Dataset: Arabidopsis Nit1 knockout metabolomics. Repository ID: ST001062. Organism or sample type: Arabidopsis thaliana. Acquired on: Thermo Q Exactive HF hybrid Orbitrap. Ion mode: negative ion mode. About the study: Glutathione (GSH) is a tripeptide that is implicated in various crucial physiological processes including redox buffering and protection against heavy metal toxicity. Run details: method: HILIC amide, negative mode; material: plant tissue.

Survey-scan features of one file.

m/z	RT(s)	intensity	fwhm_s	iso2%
308.992	547	2.2e5	2	-
353.019	547	2.2e5	3	-
231.955	547	2.2e5	6	-
287.050	548	3.2e6	4	-
134.042	548	1.4e6	4	-
114.019	548	1.3e6	4	-
209.030	548	5.8e5	6	-
221.030	548	2.5e5	3	-
474.147	548	2.2e5	3	-
130.195	548	2.2e5	2	-
303.024	548	4.7e5	4	-
268.086	548	3.6e5	3	-
274.105	548	3.0e5	3	-
250.093	548	2.8e5	3	-
453.221	549	2.3e5	2	-
233.151	549	7.1e5	4	-
213.078	549	3.4e5	10	-
96.968	550	1.1e6	2	-
132.000	550	1.0e6	3	-
307.115	550	9.7e5	2	-
89.023	550	5.9e5	5	-
230.007	550	4.0e5	4	-
133.040	550	3.6e5	2	-
272.958	550	3.5e5	2	-
251.989	550	3.3e5	5	-
314.038	550	3.1e5	2	-
136.032	550	2.7e5	12	-
262.057	550	1.4e6	2	-
114.019	550	1.1e6	3	-
297.083	550	6.5e5	2	-
189.051	550	5.5e5	2	-
133.008	550	3.1e5	10	-
235.046	550	2.2e5	3	-
88.987	550	2.1e5	13	-
548.184	551	2.1e6	2	4
236.023	551	1.9e6	5	-
513.123	551	6.2e5	3	-
461.152	551	1.8e6	3	5
478.142	551	1.5e6	3	-
415.146	551	2.7e5	3	-
